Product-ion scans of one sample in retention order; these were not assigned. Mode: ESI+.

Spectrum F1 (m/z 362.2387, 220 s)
232.0766 = 41
362.2387 = 999

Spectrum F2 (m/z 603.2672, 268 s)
227.0575 = 336
245.0684 = 502
246.0723 = 44
263.0790 = 355
264.0808 = 61
415.1625 = 999
416.1655 = 175
417.1667 = 43

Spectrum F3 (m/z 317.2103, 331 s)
155.1417 = 106
212.1994 = 999
213.2010 = 243

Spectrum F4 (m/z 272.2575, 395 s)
104.0704 = 123
272.2574 = 999

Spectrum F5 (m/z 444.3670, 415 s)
97.1010 = 40
99.0434 = 194
100.0491 = 41
109.1012 = 69
123.1174 = 49
133.1001 = 58
147.1169 = 118
148.1200 = 88
151.1087 = 51
151.1492 = 55
165.1273 = 60
165.1611 = 50
245.2263 = 127
246.2236 = 82
263.2363 = 53
264.2370 = 45
307.2607 = 999
308.2659 = 258
309.2642 = 61
325.2726 = 218
326.2799 = 92
444.3654 = 563

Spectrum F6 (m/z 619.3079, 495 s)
294.3154 = 22
499.3593 = 80
500.3559 = 41
539.3560 = 18
617.3748 = 29
619.3090 = 999

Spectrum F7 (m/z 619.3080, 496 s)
239.0827 = 20
294.3153 = 24
499.3587 = 73
500.3661 = 43
501.3635 = 15
617.3687 = 12
617.4153 = 17
619.3085 = 999

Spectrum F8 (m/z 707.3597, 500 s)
133.0869 = 90
144.0728 = 55
587.4108 = 106
605.4118 = 46
607.4322 = 57
705.4710 = 51
707.3610 = 999

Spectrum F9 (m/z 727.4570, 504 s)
649.4486 = 54
727.4586 = 999

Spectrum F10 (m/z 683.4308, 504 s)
605.4252 = 53
683.4302 = 999

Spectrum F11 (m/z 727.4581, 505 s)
727.4561 = 999

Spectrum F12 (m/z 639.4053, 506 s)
561.3933 = 49
639.4061 = 999

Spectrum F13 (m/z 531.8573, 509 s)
133.0853 = 576
144.0750 = 999
166.0867 = 353
175.0990 = 326
177.1096 = 527
247.2046 = 345
289.1598 = 315
333.1862 = 931
375.1953 = 600
419.2256 = 310
528.8648 = 307
529.3649 = 415
531.8555 = 524

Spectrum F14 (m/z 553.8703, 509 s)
465.2427 = 40
551.3533 = 999
552.3549 = 437

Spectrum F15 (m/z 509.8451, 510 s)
133.0858 = 60
166.0870 = 58
177.1123 = 88
333.1880 = 78
421.2177 = 54
422.2255 = 40
507.3272 = 999
508.3303 = 433

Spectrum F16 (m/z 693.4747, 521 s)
693.4723 = 999

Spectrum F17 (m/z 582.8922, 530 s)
133.0858 = 748
134.0902 = 180
144.0766 = 561
166.0866 = 411
177.1112 = 999
178.1167 = 175
188.1010 = 327
210.1165 = 189
221.1384 = 342
289.1594 = 195
333.1871 = 510
377.2125 = 209
419.2262 = 212
569.3120 = 406

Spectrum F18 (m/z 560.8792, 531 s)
133.0861 = 674
144.0782 = 417
166.0895 = 302
177.1104 = 999
178.1142 = 219
210.1118 = 129
221.1379 = 213
289.1599 = 167
331.1650 = 126
333.1854 = 430
375.1996 = 297
377.2112 = 467
399.2604 = 142
419.2170 = 255
421.2378 = 227
435.2101 = 215
444.2977 = 128
507.2681 = 169
525.2877 = 193

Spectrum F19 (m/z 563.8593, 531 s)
133.0854 = 85
144.0762 = 52
166.0890 = 26
177.1135 = 74
178.1176 = 34
188.1015 = 27
221.1371 = 30
265.1664 = 25
289.1646 = 40
333.1909 = 71
334.1960 = 36
375.1980 = 27
377.2108 = 72
419.2196 = 29
560.8516 = 48
561.3966 = 262
561.8562 = 46
563.8585 = 999

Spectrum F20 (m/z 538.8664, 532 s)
102.0662 = 64
117.0920 = 58
124.0800 = 81
131.0706 = 70
133.0851 = 465
134.0892 = 64
144.0771 = 295
166.0919 = 169
177.1113 = 479
188.1002 = 187
215.1253 = 770
221.1385 = 111
283.2613 = 999
287.1450 = 58
289.1629 = 115
333.1861 = 217
377.2124 = 139
378.2197 = 67
399.2648 = 75
413.2926 = 84
457.3144 = 66
525.2869 = 107

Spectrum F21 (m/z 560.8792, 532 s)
133.0863 = 904
144.0765 = 425
155.0964 = 580
166.0879 = 303
177.1100 = 999
183.2046 = 248
188.0981 = 361
210.1158 = 461
221.1316 = 346
289.1580 = 315
333.1816 = 525
385.2545 = 237
399.2680 = 233
419.2326 = 310
421.2325 = 235

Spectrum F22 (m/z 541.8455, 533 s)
133.0848 = 79
177.1105 = 60
215.1268 = 922
216.1292 = 134
283.2618 = 943
284.2636 = 212
333.1878 = 70
541.8441 = 999

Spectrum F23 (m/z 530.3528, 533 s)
133.0854 = 905
144.0712 = 396
177.1095 = 999
333.1851 = 766
377.2115 = 459

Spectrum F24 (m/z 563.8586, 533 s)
282.2747 = 174
519.3331 = 131
561.3951 = 477
563.8574 = 999

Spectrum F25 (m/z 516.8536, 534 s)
102.0674 = 212
124.0803 = 226
133.0858 = 999
144.0751 = 764
166.0881 = 407
177.1097 = 992
188.1004 = 360
199.0896 = 153
221.1364 = 202
289.1620 = 336
311.2910 = 179
331.1707 = 171
333.1862 = 620
377.2130 = 453
413.2806 = 143
419.2242 = 174
421.2356 = 214
481.2674 = 234
494.3199 = 173

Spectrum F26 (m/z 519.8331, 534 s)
133.0867 = 64
144.0753 = 77
166.0894 = 35
177.1102 = 35
188.0993 = 22
221.1360 = 38
233.0670 = 18
289.1623 = 54
303.1402 = 17
333.1868 = 25
377.2151 = 25
378.2189 = 21
386.2662 = 18
413.2828 = 23
415.1376 = 18
419.2261 = 21
435.2141 = 17
516.8213 = 19
517.3672 = 105
519.8311 = 999

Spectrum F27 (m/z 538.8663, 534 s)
125.0937 = 56
133.0846 = 118
144.0744 = 141
166.0835 = 50
177.1100 = 68
199.1290 = 42
210.1194 = 53
215.1276 = 646
221.1371 = 56
233.0685 = 54
262.1229 = 83
283.2619 = 999
289.1571 = 63
333.1852 = 60
377.2192 = 48
497.3173 = 62
505.2978 = 79

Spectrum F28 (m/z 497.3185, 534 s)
102.0679 = 14
133.0856 = 62
144.0759 = 32
166.0903 = 43
177.1108 = 65
178.1119 = 14
199.0930 = 16
221.1358 = 25
287.1427 = 15
289.1600 = 36
290.1705 = 14
331.1719 = 18
333.1854 = 60
377.2120 = 36
413.2836 = 17
419.2222 = 22
421.2396 = 21
481.2664 = 17
494.3071 = 33
494.8169 = 20
495.3120 = 18
497.3175 = 999

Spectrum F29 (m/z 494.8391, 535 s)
131.0705 = 138
133.0845 = 999
144.0747 = 817
155.0970 = 139
166.0893 = 371
177.1111 = 772
188.1004 = 156
221.1358 = 308
289.1586 = 516
333.1845 = 552
375.1949 = 165
377.2150 = 319
378.2146 = 167
391.1805 = 165
419.2230 = 287
421.2422 = 197
429.2712 = 170
463.2467 = 171
481.2598 = 256

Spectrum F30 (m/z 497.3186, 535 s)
133.0853 = 79
144.0765 = 47
166.0893 = 32
177.1127 = 43
188.1028 = 13
217.1023 = 13
221.1376 = 35
233.0676 = 13
289.1624 = 50
290.1669 = 14
333.1854 = 51
375.1989 = 27
377.2090 = 53
399.2642 = 15
399.3003 = 13
419.2238 = 31
463.2448 = 14
481.2570 = 38
494.3078 = 44
494.8098 = 66
497.3185 = 999

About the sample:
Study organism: Homo sapiens
MS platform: maXis
Preparation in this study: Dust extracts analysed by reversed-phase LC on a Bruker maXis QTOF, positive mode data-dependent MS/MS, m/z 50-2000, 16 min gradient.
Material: child mattress dust
Health: no asthma
Study: Mattress Dust
MassIVE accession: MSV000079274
